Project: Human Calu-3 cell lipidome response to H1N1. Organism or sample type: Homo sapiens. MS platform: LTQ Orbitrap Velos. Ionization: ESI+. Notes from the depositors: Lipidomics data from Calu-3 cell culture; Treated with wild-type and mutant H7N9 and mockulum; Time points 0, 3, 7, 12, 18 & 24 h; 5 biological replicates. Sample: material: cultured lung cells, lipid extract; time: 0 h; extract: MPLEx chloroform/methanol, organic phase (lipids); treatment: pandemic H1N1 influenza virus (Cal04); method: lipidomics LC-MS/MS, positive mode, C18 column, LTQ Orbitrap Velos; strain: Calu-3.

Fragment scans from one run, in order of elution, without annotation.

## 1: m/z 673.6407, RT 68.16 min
97.100 (100), 111.116 (55), 95.084 (27), 109.100 (21), 673.640 (18), 125.131 (14), 123.115 (13), 121.100 (11), 135.115 (9), 265.249 (7), 247.239 (6), 149.130 (6), 137.131 (5), 323.290 (4)

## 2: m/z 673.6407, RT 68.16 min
391.406 (100), 373.419 (55), 655.718 (12), 323.362 (6), 247.225 (5), 275.259 (5), 261.261 (5), 289.298 (4), 265.313 (4), 219.156 (3), 205.126 (3), 417.406 (3), 307.281 (3), 321.358 (3)

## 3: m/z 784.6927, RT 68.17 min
766.898 (100), 502.584 (70), 725.603 (68), 530.551 (65), 503.469 (50), 654.748 (36), 501.452 (35), 446.454 (33), 687.495 (32), 726.539 (32), 528.404 (31), 264.196 (29), 597.670 (29), 601.432 (29)

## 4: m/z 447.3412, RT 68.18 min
289.158 (100), 141.175 (56), 429.509 (34), 307.333 (26), 430.310 (15), 389.350 (12), 404.274 (10), 431.251 (9), 319.384 (8), 149.014 (7), 358.862 (7), 311.332 (6), 335.162 (5), 385.370 (5)

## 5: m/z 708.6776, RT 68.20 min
690.799 (100), 691.615 (59), 663.641 (37), 585.590 (25), 563.565 (22), 692.449 (14), 673.862 (13), 664.645 (12), 649.642 (11), 426.453 (10), 647.442 (8), 667.262 (8), 452.379 (6), 582.417 (6)

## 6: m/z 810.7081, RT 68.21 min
184.071 (100), 146.980 (29), 627.521 (13), 207.995 (13), 605.535 (7), 264.266 (5), 164.006 (4), 751.558 (4), 120.965 (4), 133.084 (4), 178.152 (3), 528.804 (3), 523.051 (3), 507.795 (3)

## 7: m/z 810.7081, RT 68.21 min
751.755 (100), 630.745 (39), 627.691 (37), 767.535 (12), 793.814 (12), 648.868 (12), 184.091 (11), 802.125 (10), 399.449 (7), 526.346 (7), 532.718 (6), 792.891 (6), 768.961 (6), 517.406 (6)

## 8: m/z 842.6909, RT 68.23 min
184.130 (100), 825.052 (94), 823.977 (63), 461.271 (40), 783.701 (31), 719.789 (28), 674.611 (26), 559.322 (21), 718.841 (20), 560.619 (18), 663.597 (15), 731.699 (14), 834.855 (14), 709.668 (13)

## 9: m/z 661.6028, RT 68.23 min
661.602 (100), 95.084 (20), 109.100 (14), 97.100 (10), 123.115 (9), 121.099 (8), 135.115 (7), 111.115 (6), 137.130 (4), 549.297 (4), 93.068 (3), 443.374 (3), 493.248 (3), 594.692 (3)

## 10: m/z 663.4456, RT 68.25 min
607.465 (100), 551.382 (14), 645.891 (2)

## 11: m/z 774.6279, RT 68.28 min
756.727 (100), 184.101 (91), 731.698 (41), 715.480 (32), 522.529 (25), 693.565 (13), 491.528 (12), 577.633 (12), 575.322 (12), 714.390 (12), 752.681 (11), 523.357 (11), 390.431 (10), 397.179 (10)

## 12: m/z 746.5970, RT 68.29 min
184.015 (100), 185.071 (10), 463.231 (7), 729.660 (7), 704.556 (6), 728.587 (6), 491.329 (6), 533.510 (5), 545.562 (4), 517.613 (4), 543.405 (4), 687.506 (3), 580.383 (3), 519.539 (3)
